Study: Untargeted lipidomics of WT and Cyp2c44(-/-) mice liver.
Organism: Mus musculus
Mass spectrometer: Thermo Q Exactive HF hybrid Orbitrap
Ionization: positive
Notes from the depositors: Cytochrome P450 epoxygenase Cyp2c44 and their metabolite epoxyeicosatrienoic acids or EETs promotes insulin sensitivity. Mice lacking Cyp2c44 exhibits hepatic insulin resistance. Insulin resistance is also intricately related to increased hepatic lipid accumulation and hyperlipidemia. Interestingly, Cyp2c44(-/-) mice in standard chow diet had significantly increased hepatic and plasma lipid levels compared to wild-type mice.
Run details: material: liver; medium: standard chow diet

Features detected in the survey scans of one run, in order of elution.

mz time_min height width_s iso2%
776.5598 8.85 1.9e7 5 -
622.5409 8.85 1.7e7 5 9
596.5245 8.85 1.5e7 4 8
744.5550 8.86 1.8e8 4 12
686.5724 8.86 1.7e8 4 11
796.6223 8.86 3.7e7 4 11
718.5754 8.86 3.6e7 4 -
1488.0959 8.86 1.5e7 3 40
660.5566 8.88 3.2e8 4 11
800.6173 8.88 2.4e8 4 15
746.6053 8.88 1.5e8 4 10
733.6224 8.88 2.4e7 4 10
771.6381 8.88 1.7e7 5 -
634.5411 8.89 2.0e8 3 -
720.5908 8.89 1.4e8 3 12
770.5701 8.89 9.8e7 4 12
782.5702 8.89 3.5e7 5 19
864.6459 8.89 3.5e7 6 15
778.5754 8.89 2.1e7 4 22
856.6439 8.89 1.3e7 4 16
301.2159 8.89 1.2e7 4 -
838.6331 8.90 2.0e8 4 -
541.4605 8.90 1.2e8 4 7
752.5599 8.90 6.0e7 3 14
523.4500 8.90 5.5e7 4 7
745.6218 8.90 4.3e7 4 -
820.5860 8.90 3.8e7 4 18
826.6326 8.90 3.5e7 4 14
772.6226 8.90 3.4e7 3 -
574.4826 8.90 1.6e7 3 -
712.5883 8.92 6.0e7 4 12
788.6174 8.93 1.1e9 5 13
584.5246 8.93 9.8e7 4 9
762.6018 8.94 2.1e8 5 12
1576.2222 8.94 1.7e7 4 50
636.5565 8.95 1.4e9 5 10
339.2888 8.95 2.5e7 6 3
601.5182 8.95 2.0e7 5 12
619.5298 8.95 1.6e7 5 13
610.5411 8.97 1.3e9 5 9
337.2732 8.97 4.7e7 5 2
1229.0603 8.97 4.0e7 4 40
313.2732 8.97 3.3e7 5 -
1203.0457 8.97 3.0e7 4 33
575.5028 8.97 2.3e7 7 8
1255.0752 8.97 1.7e7 4 37
593.5136 8.97 1.1e7 5 11
814.6328 8.98 2.6e8 7 14
811.6697 8.98 1.7e8 4 14
848.6540 8.98 2.4e7 4 -
785.6544 9.00 3.4e8 5 13
796.5859 9.00 3.2e7 5 -
759.6387 9.01 5.1e8 4 13
840.6486 9.01 5.6e7 4 -
746.5709 9.02 1.0e8 5 11
712.5884 9.02 3.7e7 5 -
804.5914 9.02 2.6e7 4 -
648.5566 9.02 1.2e7 5 -
686.5728 9.04 1.9e8 4 -
802.6332 9.04 8.8e7 4 14
285.2211 9.04 5.8e7 5 2
772.5864 9.04 5.7e7 4 13
644.5619 9.04 1.7e7 4 -
592.5661 9.04 1.6e7 4 10
890.6645 9.04 1.5e7 4 -
850.6692 9.04 1.3e7 4 10
688.5874 9.05 1.9e8 4 11
566.5505 9.05 5.7e7 4 9
831.6959 9.05 2.9e7 4 14
776.6174 9.05 2.3e7 5 13
780.5912 9.05 2.0e7 7 -
828.6481 9.05 1.9e7 6 13
598.5404 9.06 5.3e7 3 8
824.6538 9.06 3.9e7 4 -
714.6039 9.06 3.5e7 6 14
758.5708 9.06 1.9e7 9 -
806.6063 9.06 1.8e7 4 15
799.6700 9.07 4.5e8 5 13
624.5570 9.07 1.0e8 5 10
650.5726 9.07 4.8e7 4 10
805.6800 9.07 2.5e7 4 14
541.4607 9.09 7.5e7 5 8
523.4501 9.09 3.4e7 6 9
558.4879 9.09 3.1e7 5 9
760.5865 9.09 1.6e7 8 -
762.6582 9.09 1.4e7 4 -
773.6546 9.10 5.5e8 4 12
748.6229 9.10 5.5e7 4 12
781.5946 9.10 1.1e7 7 -
842.6642 9.11 3.4e7 5 16
866.6646 9.11 2.2e7 3 -
646.5776 9.11 1.4e7 3 -
662.5724 9.12 9.1e8 3 -
816.6487 9.12 1.7e8 4 13
341.3047 9.12 2.0e7 3 -
645.5453 9.12 1.7e7 3 10
730.5740 9.12 1.5e7 3 15
868.6782 9.12 1.2e7 4 14
1283.1076 9.13 1.8e7 3 46
269.2261 9.13 1.5e7 3 -
638.5724 9.15 1.2e9 4 10
339.2889 9.15 9.4e7 4 -
1233.0918 9.15 5.3e7 4 37
577.5181 9.15 3.8e7 5 10
1259.1066 9.15 3.5e7 3 36
603.5339 9.15 3.4e7 4 11
790.6334 9.15 3.1e7 4 14
595.5295 9.15 1.4e7 4 8
621.5450 9.15 1.4e7 3 -
612.5569 9.16 8.7e8 4 9
664.5843 9.16 1.5e8 6 11
1207.0774 9.16 4.8e7 4 36
313.2733 9.16 3.5e7 4 -
586.5403 9.16 3.1e7 5 10
813.6854 9.18 1.1e9 5 15
774.6032 9.20 1.3e7 6 14
732.6155 9.20 1.2e7 5 -
787.6704 9.21 1.6e9 4 14
1574.3274 9.21 3.0e7 4 50
646.6139 9.24 5.1e7 4 13
620.5984 9.25 1.1e8 4 11
594.5819 9.25 5.6e7 4 9
784.6686 9.25 2.3e7 3 12
602.5867 9.25 1.3e7 4 11
714.6044 9.25 1.2e7 4 -
706.5997 9.25 1.1e7 4 -
626.5725 9.26 4.0e7 3 8
827.7010 9.26 3.3e7 4 13
652.5883 9.26 3.2e7 5 9
833.7115 9.26 3.1e7 4 14
680.5833 9.26 2.0e7 3 11
776.6546 9.28 1.2e7 4 13
801.6859 9.29 1.2e9 4 14
844.6800 9.31 2.3e7 4 16
744.5938 9.32 2.7e8 4 15
634.6141 9.32 9.1e7 4 11
727.5673 9.32 2.6e7 4 15
690.6041 9.32 2.0e7 8 -
666.6038 9.34 3.0e8 4 12
269.2262 9.34 1.1e8 3 2
608.5975 9.34 7.1e7 3 10
694.5985 9.34 2.1e7 4 13
870.6954 9.34 1.8e7 4 15
904.7614 9.34 1.7e7 5 -
906.7756 9.34 1.5e7 4 20
720.6149 9.34 1.3e7 4 -
640.5882 9.35 2.0e8 4 10
692.6195 9.35 6.3e7 4 10
841.7170 9.35 1.2e7 4 13
614.5724 9.37 1.7e7 5 9
815.7014 9.38 1.5e9 5 15
203.9212 9.38 1.1e7 5 -
648.6296 9.41 5.9e8 4 11
630.6185 9.41 6.3e7 4 12
1296.2480 9.41 2.0e7 4 43
812.7006 9.41 1.6e7 4 -
1270.2327 9.43 2.5e7 4 45
708.6150 9.43 1.4e7 5 12
622.6143 9.44 6.0e8 4 10
604.6027 9.44 8.5e7 3 10
1244.2172 9.44 3.3e7 3 37
582.5821 9.44 1.8e7 4 -
682.5988 9.44 1.2e7 4 15
829.7170 9.46 7.9e7 6 16
1515.0036 9.46 2.4e7 4 50
1464.9877 9.46 1.4e7 5 -
906.7771 9.46 1.4e7 6 26
872.7113 9.47 1.7e7 4 15
1040.7706 9.47 1.4e7 3 32
651.6486 9.47 1.3e7 2 -
890.7819 9.48 2.3e7 5 -
990.7554 9.48 1.7e7 4 -
662.6456 9.48 1.3e7 4 12
722.6304 9.48 1.2e7 3 14
636.6298 9.50 2.6e8 4 11
694.6355 9.50 7.3e7 3 11
618.6191 9.50 3.4e7 4 10
940.7395 9.50 3.1e7 4 23
1440.9876 9.51 2.3e7 3 41
1467.0031 9.53 7.2e7 6 -
668.6195 9.53 6.2e7 4 11
599.5032 9.53 1.4e7 5 -
642.6037 9.53 1.1e7 4 8
269.2260 9.54 2.3e9 5 2
525.4656 9.54 1.6e7 5 9
213.1635 9.54 1.4e7 5 -
201.1634 9.54 1.1e7 5 45
1066.9520 9.55 2.3e7 4 30
812.6565 9.57 5.8e8 4 19
795.6301 9.57 4.5e7 4 16
966.7552 9.57 3.0e7 7 -
992.7705 9.59 1.5e8 5 -
916.7410 9.59 3.7e7 6 -
1300.2795 9.59 2.1e7 5 48
888.7667 9.59 1.4e7 5 -
890.7252 9.59 1.2e7 5 -
1493.0187 9.59 1.2e7 5 -
650.6453 9.61 3.6e8 4 11
942.7551 9.61 1.5e8 5 -
632.6345 9.61 5.1e7 4 12
